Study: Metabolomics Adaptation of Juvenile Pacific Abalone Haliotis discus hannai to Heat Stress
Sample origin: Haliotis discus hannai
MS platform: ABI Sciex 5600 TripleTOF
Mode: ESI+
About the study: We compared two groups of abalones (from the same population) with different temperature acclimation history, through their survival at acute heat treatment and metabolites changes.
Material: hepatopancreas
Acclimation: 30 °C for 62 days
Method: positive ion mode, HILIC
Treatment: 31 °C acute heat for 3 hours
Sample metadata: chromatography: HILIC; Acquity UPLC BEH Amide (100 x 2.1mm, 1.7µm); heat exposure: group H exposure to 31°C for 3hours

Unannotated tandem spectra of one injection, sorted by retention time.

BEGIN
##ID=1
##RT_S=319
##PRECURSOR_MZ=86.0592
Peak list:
* {43.0354, 286}
* {44.0162, 1000}
* {45.9930, 286}
* {54.0146, 286}
* {69.0143, 333}
END

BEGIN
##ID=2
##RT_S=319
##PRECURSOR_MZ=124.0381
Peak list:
* {42.0364, 1000}
END

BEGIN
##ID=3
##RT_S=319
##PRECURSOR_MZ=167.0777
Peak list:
* {68.0522, 1000}
* {79.0588, 1000}
* {81.0529, 500}
* {83.0642, 500}
* {94.0684, 500}
* {95.0660, 500}
* {96.0867, 500}
* {121.0851, 1000}
* {122.0783, 500}
* {123.0709, 500}
* {124.0753, 500}
* {150.0806, 500}
* {152.0669, 500}
* {167.0804, 1000}
END

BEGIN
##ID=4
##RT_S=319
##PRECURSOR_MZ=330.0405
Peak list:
* {55.0575, 88}
* {70.0337, 132}
* {88.1196, 88}
* {98.9858, 132}
* {100.1159, 599}
* {114.0930, 589}
* {115.0979, 132}
* {170.1606, 132}
* {178.0160, 1000}
* {198.1519, 279}
* {199.1541, 132}
* {205.0331, 132}
* {209.1626, 176}
* {227.1772, 710}
END

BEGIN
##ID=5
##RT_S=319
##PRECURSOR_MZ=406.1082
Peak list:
* {46.0683, 250}
* {72.0841, 1000}
* {99.0501, 250}
* {100.1201, 250}
* {114.0945, 250}
* {125.0729, 250}
* {128.0719, 250}
* {170.1514, 250}
* {178.0216, 500}
* {191.0927, 250}
* {196.0213, 250}
* {198.1460, 500}
* {207.0280, 250}
* {227.1794, 250}
END

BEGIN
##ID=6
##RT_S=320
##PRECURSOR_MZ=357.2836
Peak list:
* {81.0693, 354}
* {98.0971, 354}
* {100.1144, 354}
* {112.0875, 532}
* {114.0959, 532}
* {127.0354, 354}
* {130.0978, 532}
* {143.0884, 354}
* {153.0700, 354}
* {157.0473, 354}
* {195.1544, 354}
* {196.1707, 354}
* {340.2690, 532}
* {357.2842, 1000}
END

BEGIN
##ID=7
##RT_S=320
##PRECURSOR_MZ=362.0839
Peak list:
* {70.0689, 55}
* {81.0364, 165}
* {86.0567, 55}
* {97.0685, 55}
* {100.0778, 110}
* {114.0929, 837}
* {128.0686, 110}
* {135.0323, 110}
* {152.0598, 1000}
* {206.1189, 110}
* {224.1331, 165}
* {242.1424, 110}
* {259.1663, 110}
* {326.0828, 110}
END

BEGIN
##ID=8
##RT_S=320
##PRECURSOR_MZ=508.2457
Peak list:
* {127.0528, 49}
* {177.1077, 49}
* {184.0737, 49}
* {200.0453, 49}
* {202.0598, 98}
* {215.1121, 49}
* {234.1149, 49}
* {235.1072, 49}
* {246.1562, 49}
* {255.1304, 49}
* {263.0993, 49}
* {373.1737, 98}
* {494.2479, 146}
* {508.2447, 1000}
END

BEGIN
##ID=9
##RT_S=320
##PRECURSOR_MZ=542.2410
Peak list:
* {98.0609, 58}
* {101.0615, 58}
* {112.0800, 116}
* {130.0898, 116}
* {142.0933, 58}
* {160.0980, 1000}
* {170.0780, 58}
* {173.0450, 58}
* {338.1726, 174}
* {354.2308, 116}
* {508.2320, 174}
* {524.2983, 116}
* {525.1771, 116}
* {542.2462, 174}
END

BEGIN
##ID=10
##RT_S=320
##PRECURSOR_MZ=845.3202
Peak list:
* {160.1016, 1000}
* {163.9131, 857}
* {213.1237, 857}
* {214.1033, 857}
* {232.1132, 1000}
* {234.1257, 857}
* {338.2036, 1000}
* {463.3433, 857}
* {481.3248, 1000}
* {498.2987, 1000}
* {542.0892, 1000}
* {542.2168, 1000}
* {757.2095, 1000}
* {827.2765, 1000}
END

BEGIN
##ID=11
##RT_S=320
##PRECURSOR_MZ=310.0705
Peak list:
* {70.0677, 1000}
* {96.0453, 80}
* {98.0637, 80}
* {101.0615, 80}
* {116.0722, 301}
* {126.0553, 205}
* {150.0857, 54}
* {166.1190, 80}
* {167.1239, 54}
* {183.1445, 54}
* {192.0125, 80}
* {213.1237, 932}
* {236.1275, 54}
* {310.0669, 503}
END

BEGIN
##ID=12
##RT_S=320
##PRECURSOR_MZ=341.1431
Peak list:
* {46.0673, 132}
* {60.0585, 132}
* {67.0462, 66}
* {70.0677, 823}
* {83.0602, 66}
* {84.0467, 199}
* {85.0779, 66}
* {101.0615, 132}
* {157.0438, 132}
* {173.0968, 1000}
* {196.1313, 265}
* {209.1705, 132}
* {213.1257, 132}
* {310.0818, 132}
END

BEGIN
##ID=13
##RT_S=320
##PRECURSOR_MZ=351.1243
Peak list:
* {59.0618, 54}
* {70.0689, 54}
* {89.0612, 108}
* {100.1186, 54}
* {114.0764, 54}
* {120.0666, 108}
* {123.0786, 108}
* {125.0743, 54}
* {155.0444, 54}
* {184.0680, 54}
* {185.0378, 54}
* {202.0677, 108}
* {205.0672, 108}
* {351.1273, 1000}
END

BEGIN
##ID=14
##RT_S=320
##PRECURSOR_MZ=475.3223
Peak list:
* {118.0946, 6}
* {130.1074, 6}
* {187.1138, 6}
* {201.1001, 6}
* {202.0677, 6}
* {209.0933, 6}
* {249.1571, 11}
* {355.2127, 11}
* {378.1798, 11}
* {435.3372, 22}
* {452.3505, 11}
* {453.3433, 87}
* {470.3723, 33}
* {475.3225, 1000}
END

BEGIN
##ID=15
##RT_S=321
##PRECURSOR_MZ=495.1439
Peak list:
* {127.0338, 109}
* {281.1456, 145}
* {352.1972, 73}
* {382.1747, 73}
* {433.2463, 73}
* {475.3286, 1000}
* {495.1418, 363}
END

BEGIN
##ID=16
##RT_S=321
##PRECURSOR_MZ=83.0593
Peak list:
* {42.0391, 1000}
* {83.0615, 78}
END

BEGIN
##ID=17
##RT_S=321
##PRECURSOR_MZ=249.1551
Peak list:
* {69.0715, 62}
* {121.0000, 89}
* {170.1220, 1000}
END

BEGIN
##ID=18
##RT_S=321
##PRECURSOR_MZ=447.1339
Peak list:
* {70.0689, 268}
* {71.0913, 403}
* {85.1039, 671}
* {86.1011, 268}
* {114.0929, 403}
* {129.1060, 268}
* {149.0237, 268}
* {167.0385, 268}
* {178.1228, 268}
* {198.1537, 268}
* {240.1218, 268}
* {245.0705, 268}
* {366.1949, 268}
* {447.1384, 1000}
END

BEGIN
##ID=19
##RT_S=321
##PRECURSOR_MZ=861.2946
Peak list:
* {126.0254, 428}
* {143.1187, 428}
* {157.1073, 428}
* {176.0601, 428}
* {176.8759, 428}
* {304.1665, 500}
* {305.1452, 500}
* {357.1461, 500}
* {451.2365, 1000}
* {676.8693, 500}
* {825.2772, 500}
* {843.2210, 500}
* {844.3884, 500}
* {858.6296, 500}
END

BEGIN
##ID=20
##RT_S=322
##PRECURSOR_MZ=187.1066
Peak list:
* {70.0677, 1000}
END

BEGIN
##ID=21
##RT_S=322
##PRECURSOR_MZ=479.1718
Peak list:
* {104.0528, 89}
* {175.1216, 44}
* {198.1003, 44}
* {201.1241, 89}
* {203.1039, 44}
* {204.1165, 44}
* {223.0657, 44}
* {266.9885, 89}
* {281.1480, 236}
* {307.1220, 89}
* {311.1716, 89}
* {349.1054, 89}
* {461.2013, 89}
* {479.1723, 1000}
END

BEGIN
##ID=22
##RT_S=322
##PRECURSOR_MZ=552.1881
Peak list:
* {167.0749, 26}
* {201.1241, 26}
* {202.0538, 26}
* {221.0930, 26}
* {244.0750, 26}
* {260.0992, 26}
* {307.1417, 26}
* {310.1783, 26}
* {347.1233, 26}
* {355.0539, 26}
* {406.1427, 26}
* {479.1723, 105}
* {479.2800, 53}
* {552.1836, 1000}
END

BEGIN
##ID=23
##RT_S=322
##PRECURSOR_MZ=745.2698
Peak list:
* {355.0751, 112}
* {519.2653, 96}
* {529.2136, 96}
* {534.2362, 112}
* {534.7592, 96}
* {541.3992, 96}
* {549.5417, 96}
* {550.2502, 96}
* {551.2626, 112}
* {552.1836, 1000}
* {552.2958, 335}
* {709.2820, 112}
* {727.2385, 112}
* {742.9354, 112}
END

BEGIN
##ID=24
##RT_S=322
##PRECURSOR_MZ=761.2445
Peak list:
* {283.0527, 42}
* {503.0909, 42}
* {504.1032, 42}
* {505.0975, 42}
* {506.0865, 42}
* {743.2648, 42}
* {743.3682, 42}
* {744.2458, 42}
* {744.9092, 42}
* {745.2583, 1000}
* {745.7762, 42}
* {758.8927, 42}
END

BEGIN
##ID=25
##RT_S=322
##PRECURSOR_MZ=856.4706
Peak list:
* {103.0461, 53}
* {279.1535, 53}
* {323.1737, 53}
* {455.2363, 106}
* {499.2529, 53}
* {505.0975, 53}
* {691.6314, 45}
* {694.3837, 45}
* {760.8644, 53}
* {761.2172, 1000}
* {761.3878, 53}
* {762.5359, 53}
* {839.4263, 159}
* {856.4692, 999}
END

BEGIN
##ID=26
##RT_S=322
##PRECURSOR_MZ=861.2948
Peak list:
* {313.1678, 14}
* {727.8715, 12}
* {730.2239, 12}
* {732.3862, 12}
* {734.1100, 12}
* {748.1459, 14}
* {761.3373, 14}
* {839.4263, 27}
* {856.2719, 27}
* {856.4651, 68}
* {856.8435, 14}
* {858.5391, 14}
* {858.6461, 14}
* {861.2835, 1000}
END

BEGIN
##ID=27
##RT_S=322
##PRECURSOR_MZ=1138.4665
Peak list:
* {331.1854, 49}
* {376.1794, 49}
* {421.0169, 49}
* {422.0931, 49}
* {616.9574, 49}
* {625.1942, 49}
* {630.2782, 49}
* {650.2897, 49}
* {655.1580, 49}
* {675.2507, 49}
* {844.2333, 57}
* {861.2670, 753}
* {861.3990, 172}
* {1138.4589, 1000}
END

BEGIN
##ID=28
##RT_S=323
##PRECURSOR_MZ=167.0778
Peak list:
* {44.0534, 286}
* {53.0552, 286}
* {58.0692, 1000}
* {58.8988, 286}
* {59.0747, 286}
* {61.0294, 286}
* {70.0183, 333}
* {83.0666, 333}
* {91.0548, 333}
* {94.0655, 333}
* {95.0494, 333}
* {109.0480, 333}
* {111.0617, 333}
* {158.0968, 333}
END

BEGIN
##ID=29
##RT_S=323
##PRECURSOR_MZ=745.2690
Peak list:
* {505.1792, 9}
* {728.2159, 9}
* {745.2615, 1000}
END

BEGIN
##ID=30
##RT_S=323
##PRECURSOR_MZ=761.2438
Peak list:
* {745.2576, 1000}
* {758.8881, 52}
END

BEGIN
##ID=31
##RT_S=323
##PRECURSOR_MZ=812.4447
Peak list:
* {761.2281, 1000}
* {795.4119, 77}
END

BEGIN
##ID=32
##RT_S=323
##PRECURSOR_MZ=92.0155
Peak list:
* {42.0372, 857}
* {44.9986, 1000}
* {45.9786, 857}
* {59.0402, 857}
END

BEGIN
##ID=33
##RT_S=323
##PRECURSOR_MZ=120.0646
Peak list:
* {58.0681, 1000}
* {59.0726, 102}
* {102.0953, 184}
END

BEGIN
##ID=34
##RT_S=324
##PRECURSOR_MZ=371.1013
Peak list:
* {100.1129, 80}
* {111.0454, 41}
* {128.0701, 152}
* {182.1549, 167}
* {209.1663, 53}
* {210.1470, 1000}
* {227.1726, 190}
* {228.1586, 62}
* {244.2021, 120}
* {337.2092, 158}
* {354.2332, 90}
* {371.0996, 134}
END

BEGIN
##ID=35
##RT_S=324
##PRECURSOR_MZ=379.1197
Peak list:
* {134.0608, 386}
* {135.0470, 162}
* {162.0616, 129}
* {179.0860, 129}
* {180.0690, 239}
* {181.0509, 162}
* {198.0764, 162}
* {210.1470, 352}
* {239.1036, 162}
* {257.1138, 129}
* {325.1342, 322}
* {343.1496, 296}
* {361.1565, 507}
* {379.1175, 1000}
END

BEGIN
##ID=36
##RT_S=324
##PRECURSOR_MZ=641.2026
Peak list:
* {128.0717, 39}
* {136.0777, 39}
* {153.9945, 39}
* {170.0870, 39}
* {179.0409, 39}
* {181.0509, 78}
* {204.0902, 78}
* {222.0822, 78}
* {257.0980, 78}
* {299.1386, 78}
* {325.1342, 78}
* {379.1202, 78}
* {532.1266, 78}
* {641.1976, 1000}
END

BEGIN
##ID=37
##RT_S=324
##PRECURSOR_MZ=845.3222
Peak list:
* {314.1754, 11}
* {358.1424, 11}
* {415.9915, 11}
* {606.2289, 11}
* {633.6159, 9}
* {635.1237, 9}
* {635.9633, 9}
* {640.7849, 9}
* {641.2011, 69}
* {641.3541, 22}
* {736.1973, 11}
* {827.2760, 22}
* {842.6980, 22}
* {845.3108, 1000}
END

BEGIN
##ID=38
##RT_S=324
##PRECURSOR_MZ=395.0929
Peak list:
* {70.0677, 1000}
* {84.0853, 500}
* {87.0476, 500}
* {89.0625, 500}
* {98.0623, 500}
* {104.0527, 500}
* {107.0599, 500}
* {110.0231, 500}
* {141.0666, 500}
* {147.0811, 500}
* {213.1276, 1000}
* {263.9957, 1000}
* {359.1270, 1000}
* {395.0917, 1000}
END

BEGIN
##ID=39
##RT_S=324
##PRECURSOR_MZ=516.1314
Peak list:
* {112.0889, 11}
* {177.1169, 11}
* {184.0774, 11}
* {187.0271, 21}
* {202.0596, 21}
* {244.1955, 21}
* {315.0703, 21}
* {317.0914, 21}
* {386.0798, 21}
* {395.1727, 21}
* {399.1943, 21}
* {453.1365, 21}
* {480.2706, 21}
* {516.1314, 1000}
END

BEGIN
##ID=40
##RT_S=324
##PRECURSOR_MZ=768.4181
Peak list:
* {103.0388, 185}
* {189.0852, 93}
* {191.0924, 185}
* {221.1388, 93}
* {229.0871, 93}
* {235.1178, 185}
* {279.1532, 93}
* {315.0827, 93}
* {323.1709, 93}
* {367.1982, 185}
* {455.2389, 93}
* {516.1250, 1000}
* {516.2495, 277}
* {751.3851, 370}
END

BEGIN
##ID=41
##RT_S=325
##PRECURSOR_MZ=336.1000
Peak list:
* {44.0534, 59}
* {84.0454, 59}
* {91.0575, 59}
* {127.0337, 1000}
* {128.0446, 184}
* {130.0528, 79}
* {135.0420, 79}
* {141.0532, 131}
* {181.0490, 150}
* {182.0563, 99}
* {201.0601, 79}
* {202.0636, 79}
* {246.1053, 99}
* {290.0961, 79}
END

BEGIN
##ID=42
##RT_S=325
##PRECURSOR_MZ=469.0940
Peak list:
* {175.0024, 1000}
* {361.1671, 44}
* {379.1201, 74}
* {379.2679, 44}
* {451.3166, 80}
* {469.0988, 873}
END

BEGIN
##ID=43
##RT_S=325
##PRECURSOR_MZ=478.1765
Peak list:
* {127.0353, 77}
* {168.0788, 80}
* {175.0043, 47}
* {200.0491, 252}
* {202.0676, 47}
* {213.1255, 47}
* {277.0769, 67}
* {310.1780, 59}
* {331.0904, 407}
* {348.1107, 1000}
* {460.1603, 186}
* {469.0867, 65}
* {478.1695, 107}
END

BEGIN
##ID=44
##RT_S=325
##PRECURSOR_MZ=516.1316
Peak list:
* {60.0562, 19}
* {127.0369, 38}
* {128.0287, 19}
* {129.1059, 19}
* {146.0943, 19}
* {149.0733, 19}
* {156.0784, 19}
* {202.0716, 38}
* {258.1310, 38}
* {331.0930, 94}
* {348.1133, 192}
* {460.1573, 75}
* {478.1910, 38}
* {516.1282, 1000}
END

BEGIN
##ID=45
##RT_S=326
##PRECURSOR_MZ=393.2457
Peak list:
* {70.0677, 10}
* {72.0828, 20}
* {84.0840, 20}
* {110.0658, 10}
* {114.0913, 10}
* {118.0868, 20}
* {128.0430, 10}
* {133.0896, 10}
* {140.0670, 10}
* {149.0115, 10}
* {157.0472, 10}
* {167.0783, 20}
* {217.1282, 20}
* {393.2447, 1000}
END

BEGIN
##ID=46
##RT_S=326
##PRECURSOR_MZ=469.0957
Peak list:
* {159.0275, 160}
* {175.0024, 1000}
* {435.3339, 84}
* {451.3226, 52}
* {453.3340, 205}
* {469.0928, 613}
END

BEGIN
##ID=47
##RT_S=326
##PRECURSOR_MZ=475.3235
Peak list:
* {137.0499, 30}
* {175.0006, 34}
* {181.0168, 7}
* {216.0961, 7}
* {243.1382, 7}
* {331.2234, 7}
* {457.1147, 7}
* {469.0928, 32}
* {475.3191, 1000}
END

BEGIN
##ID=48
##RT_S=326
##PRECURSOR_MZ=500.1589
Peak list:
* {70.0677, 29}
* {130.0977, 75}
* {171.0597, 29}
* {267.1352, 29}
* {299.1094, 38}
* {301.1202, 73}
* {370.0933, 29}
* {439.1509, 29}
* {475.3222, 562}
* {500.1571, 1000}
END

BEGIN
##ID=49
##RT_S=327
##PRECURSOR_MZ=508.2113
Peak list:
* {126.0584, 57}
* {159.0311, 1000}
* {218.0714, 75}
* {226.1910, 94}
* {255.1303, 94}
* {273.1450, 117}
* {317.0790, 126}
* {435.3253, 251}
* {453.1217, 304}
* {453.3311, 460}
* {490.2040, 75}
END

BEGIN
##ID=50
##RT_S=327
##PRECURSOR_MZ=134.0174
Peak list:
* {41.0428, 87}
* {43.0215, 913}
* {44.0563, 44}
* {45.0373, 44}
* {46.0663, 87}
* {57.0723, 131}
* {61.0305, 1000}
* {68.0568, 44}
* {70.0677, 44}
* {74.0673, 87}
END

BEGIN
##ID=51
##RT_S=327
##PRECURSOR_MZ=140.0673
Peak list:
* {41.0410, 286}
* {54.9897, 333}
* {58.0703, 333}
* {63.0281, 667}
* {69.0423, 333}
* {73.0297, 667}
* {81.0630, 667}
* {94.0315, 1000}
* {95.0632, 667}
* {96.0880, 333}
* {98.0763, 1000}
* {112.0399, 333}
* {122.0285, 333}
* {123.0692, 333}
END

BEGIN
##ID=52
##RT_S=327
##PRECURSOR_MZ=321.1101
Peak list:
* {56.0525, 667}
* {60.0563, 333}
* {84.0480, 667}
* {97.0090, 333}
* {98.0665, 333}
* {100.0736, 333}
* {102.0570, 1000}
* {104.0571, 667}
* {113.0775, 333}
* {118.9789, 333}
* {128.9511, 333}
* {130.0561, 333}
* {146.0639, 333}
* {148.0628, 333}
END

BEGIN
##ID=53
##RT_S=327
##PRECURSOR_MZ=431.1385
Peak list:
* {137.0483, 1000}
END

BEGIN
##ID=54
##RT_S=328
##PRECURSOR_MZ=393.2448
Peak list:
* {72.0829, 16}
* {167.0803, 12}
* {180.0635, 8}
* {228.9576, 8}
* {249.1593, 31}
* {252.8953, 8}
* {348.1896, 16}
* {393.2422, 1000}
END

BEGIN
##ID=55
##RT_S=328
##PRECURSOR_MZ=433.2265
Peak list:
* {72.0829, 1000}
* {104.9938, 621}
* {128.9559, 56}
* {137.0500, 56}
* {138.0537, 83}
* {139.0511, 56}
* {167.0803, 56}
* {186.9965, 549}
* {269.0060, 56}
* {393.2478, 889}
* {415.2040, 83}
END

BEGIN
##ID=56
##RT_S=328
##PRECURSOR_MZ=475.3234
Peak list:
* {181.0094, 53}
* {249.1638, 8}
* {393.2451, 8}
* {433.2229, 6}
* {475.3195, 1000}
END

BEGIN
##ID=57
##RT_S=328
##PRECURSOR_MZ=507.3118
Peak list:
* {380.8736, 46}
* {475.1081, 61}
* {475.3226, 1000}
* {507.3106, 878}
END

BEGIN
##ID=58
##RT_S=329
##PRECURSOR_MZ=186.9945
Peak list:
* {46.9904, 187}
* {83.0628, 44}
* {104.9952, 1000}
* {126.0948, 44}
END

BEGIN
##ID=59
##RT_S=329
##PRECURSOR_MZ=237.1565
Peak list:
* {73.0513, 500}
* {84.0571, 250}
* {84.9665, 500}
* {95.0605, 250}
* {110.0851, 500}
* {111.0900, 250}
* {112.0563, 250}
* {128.9576, 500}
* {130.9600, 250}
* {147.0643, 250}
* {152.0842, 500}
* {188.1032, 1000}
* {193.1768, 500}
* {213.0971, 500}
END

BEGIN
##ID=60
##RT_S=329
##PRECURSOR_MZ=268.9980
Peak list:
* {104.9938, 1000}
END

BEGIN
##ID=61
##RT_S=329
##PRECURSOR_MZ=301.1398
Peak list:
* {104.9938, 1000}
* {128.9592, 53}
END

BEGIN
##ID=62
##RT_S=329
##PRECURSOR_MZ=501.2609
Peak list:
* {85.0352, 69}
* {128.9544, 46}
* {130.0930, 23}
* {144.1056, 23}
* {159.1181, 46}
* {201.1201, 92}
* {234.9177, 92}
* {303.1602, 157}
* {316.9216, 92}
* {321.1610, 46}
* {424.1744, 46}
* {440.2447, 46}
* {442.1810, 69}
* {501.2583, 1000}
END

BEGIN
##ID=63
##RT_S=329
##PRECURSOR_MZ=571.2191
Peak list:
* {104.9938, 81}
* {128.9560, 465}
* {140.0688, 324}
* {141.0784, 162}
* {201.1221, 81}
* {303.1626, 162}
* {316.9166, 162}
* {317.9030, 81}
* {321.9901, 81}
* {340.8656, 162}
* {346.9479, 81}
* {398.9084, 162}
* {446.8354, 1000}
* {501.2551, 243}
END

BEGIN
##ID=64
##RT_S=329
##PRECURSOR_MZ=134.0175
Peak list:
* {41.0428, 142}
* {43.0233, 427}
* {57.0755, 142}
* {58.0671, 122}
* {61.0327, 1000}
* {74.0673, 122}
END

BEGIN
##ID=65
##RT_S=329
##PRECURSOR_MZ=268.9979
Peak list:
* {104.9952, 1000}
END

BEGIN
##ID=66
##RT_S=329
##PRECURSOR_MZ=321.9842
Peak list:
* {104.9952, 1000}
* {128.9528, 519}
END

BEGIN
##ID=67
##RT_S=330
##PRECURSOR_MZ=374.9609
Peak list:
* {104.9938, 60}
* {128.9560, 1000}
END

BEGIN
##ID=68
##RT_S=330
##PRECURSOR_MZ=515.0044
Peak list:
* {104.9938, 263}
* {186.9947, 1000}
* {268.9992, 930}
END

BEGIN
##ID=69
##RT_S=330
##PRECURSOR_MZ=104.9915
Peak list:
* {46.9904, 1000}
* {67.9677, 857}
* {77.0415, 1000}
* {103.0605, 857}
END

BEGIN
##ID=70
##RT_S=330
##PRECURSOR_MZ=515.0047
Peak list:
* {104.9954, 244}
* {128.9561, 55}
* {186.9968, 843}
* {268.9972, 1000}
END

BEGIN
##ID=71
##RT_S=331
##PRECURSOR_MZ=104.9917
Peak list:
* {43.0409, 1000}
* {46.9904, 1000}
* {51.0219, 857}
* {53.0430, 857}
* {58.0682, 857}
* {64.0228, 857}
* {90.0201, 857}
END

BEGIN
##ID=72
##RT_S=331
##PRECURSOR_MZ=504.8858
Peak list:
* {128.9545, 152}
* {340.8842, 1000}
* {422.8909, 110}
END

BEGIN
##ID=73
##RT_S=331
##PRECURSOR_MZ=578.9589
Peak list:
* {128.9561, 868}
* {164.0321, 42}
* {234.9159, 84}
* {250.9508, 1000}
* {251.9959, 42}
* {263.9826, 42}
* {292.9641, 471}
* {316.9195, 640}
* {332.9553, 708}
* {333.9689, 42}
* {374.9545, 84}
* {398.9201, 168}
* {412.9485, 84}
* {414.9413, 168}
END

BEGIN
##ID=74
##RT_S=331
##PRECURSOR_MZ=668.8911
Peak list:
* {128.9545, 222}
* {250.9530, 92}
* {292.9593, 62}
* {332.9579, 62}
* {340.8764, 188}
* {398.9286, 62}
* {422.8794, 925}
* {446.8449, 154}
* {447.8316, 62}
* {452.9492, 62}
* {466.8444, 62}
* {482.9362, 92}
* {504.8772, 1000}
* {586.8936, 496}
END

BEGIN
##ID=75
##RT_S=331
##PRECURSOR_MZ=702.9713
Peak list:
* {128.9561, 237}
* {292.9568, 1000}
* {374.9654, 463}
* {422.8649, 43}
* {446.8389, 43}
* {456.9596, 625}
* {466.8383, 57}
* {504.8677, 71}
* {538.9700, 268}
END

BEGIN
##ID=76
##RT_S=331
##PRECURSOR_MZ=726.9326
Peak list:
* {128.9545, 343}
* {292.9593, 165}
* {316.9195, 256}
* {374.9545, 137}
* {398.9173, 580}
* {456.9536, 93}
* {466.8383, 46}
* {478.8470, 46}
* {480.9156, 1000}
* {514.8723, 46}
* {538.9570, 69}
* {562.9284, 641}
* {605.7944, 69}
* {644.9193, 234}
END

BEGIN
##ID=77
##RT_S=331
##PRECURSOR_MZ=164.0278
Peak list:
* {44.0256, 75}
* {59.0781, 75}
* {60.0880, 150}
* {62.0935, 75}
* {62.9847, 1000}
* {73.0514, 75}
* {86.0360, 112}
* {87.0400, 112}
* {102.0970, 75}
* {105.0487, 150}
END

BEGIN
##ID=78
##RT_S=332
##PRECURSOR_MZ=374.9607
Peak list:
* {128.9545, 1000}
END

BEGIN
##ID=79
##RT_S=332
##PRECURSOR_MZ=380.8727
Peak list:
* {128.9561, 1000}
* {234.9159, 148}
* {274.9088, 140}
* {340.8687, 52}
END

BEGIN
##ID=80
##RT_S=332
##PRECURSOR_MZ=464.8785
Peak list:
* {128.9561, 708}
* {234.9202, 317}
* {250.9486, 56}
* {316.9346, 56}
* {340.8791, 1000}
* {459.2757, 56}
END

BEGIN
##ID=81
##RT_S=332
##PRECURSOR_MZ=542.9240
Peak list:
* {128.9561, 140}
* {234.9181, 242}
* {274.9088, 419}
* {316.9221, 1000}
* {326.9213, 60}
* {340.8843, 60}
* {356.9131, 626}
* {398.9174, 75}
* {438.9224, 60}
END

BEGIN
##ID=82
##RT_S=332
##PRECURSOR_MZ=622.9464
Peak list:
* {128.9561, 260}
* {234.9159, 56}
* {250.9508, 157}
* {292.9641, 158}
* {316.9146, 963}
* {332.9503, 342}
* {356.9131, 70}
* {374.9600, 56}
* {398.9202, 1000}
* {408.9206, 56}
* {414.9500, 136}
* {438.9136, 97}
* {480.9250, 300}
* {496.9486, 79}
END

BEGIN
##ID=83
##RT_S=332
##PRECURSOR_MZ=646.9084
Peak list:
* {128.9561, 213}
* {274.9205, 43}
* {316.9196, 213}
* {340.8843, 128}
* {356.9104, 330}
* {398.9315, 128}
* {400.9239, 43}
* {419.3987, 43}
* {422.8853, 468}
* {438.9136, 1000}
* {441.3871, 43}
* {480.9126, 85}
* {504.8836, 332}
* {520.9294, 128}
END

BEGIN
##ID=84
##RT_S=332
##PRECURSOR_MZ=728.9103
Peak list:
* {128.9498, 195}
* {134.0204, 97}
* {356.9211, 97}
* {422.8853, 390}
* {438.9106, 292}
* {446.8123, 97}
* {478.8409, 97}
* {480.8109, 97}
* {504.8805, 1000}
* {520.9102, 487}
* {586.8767, 821}
* {602.9238, 292}
* {605.7773, 195}
* {684.9008, 195}
END

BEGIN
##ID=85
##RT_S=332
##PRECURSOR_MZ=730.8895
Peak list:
* {128.9561, 104}
* {134.0221, 52}
* {380.8688, 52}
* {422.8853, 104}
* {438.9165, 52}
* {446.8361, 52}
* {462.8785, 260}
* {467.3608, 52}
* {504.8773, 456}
* {528.8492, 104}
* {544.8715, 1000}
* {545.8889, 156}
* {586.8904, 775}
* {626.8583, 208}
END

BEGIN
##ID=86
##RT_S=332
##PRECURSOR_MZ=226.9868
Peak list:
* {62.9847, 1000}
* {100.1146, 71}
END

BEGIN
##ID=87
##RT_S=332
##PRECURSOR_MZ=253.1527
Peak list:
* {62.9825, 431}
* {96.0854, 83}
* {100.1174, 83}
* {109.0805, 167}
* {110.0838, 1000}
* {123.0960, 125}
* {128.9561, 296}
* {130.9618, 125}
* {153.1016, 418}
* {163.1227, 83}
* {167.1169, 208}
* {191.1609, 125}
* {209.1689, 436}
* {235.1464, 125}
END

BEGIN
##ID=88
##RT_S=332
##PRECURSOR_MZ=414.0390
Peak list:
* {110.0853, 56}
* {128.9545, 621}
* {169.9885, 541}
* {211.9972, 197}
* {242.0095, 75}
* {247.9546, 116}
* {263.9872, 568}
* {296.0122, 130}
* {332.0381, 1000}
END

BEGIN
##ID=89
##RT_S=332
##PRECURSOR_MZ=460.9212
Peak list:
* {128.9593, 312}
* {169.9885, 159}
* {234.9202, 1000}
* {263.9918, 159}
* {274.9088, 297}
* {316.9221, 491}
* {332.0381, 159}
END

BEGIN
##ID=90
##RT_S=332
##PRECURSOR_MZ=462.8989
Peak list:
* {128.9545, 812}
* {234.9202, 271}
* {274.9088, 1000}
* {316.9196, 125}
* {340.8765, 818}
* {342.0190, 80}
* {356.9157, 60}
* {380.8661, 535}
END

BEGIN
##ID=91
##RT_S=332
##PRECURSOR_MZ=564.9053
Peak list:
* {128.9561, 135}
* {234.9245, 101}
* {274.9088, 476}
* {316.9171, 318}
* {340.8687, 205}
* {342.0164, 67}
* {356.9078, 1000}
* {380.8771, 169}
* {398.9174, 67}
* {400.8986, 67}
* {422.8766, 296}
* {438.9048, 321}
* {463.3291, 67}
END
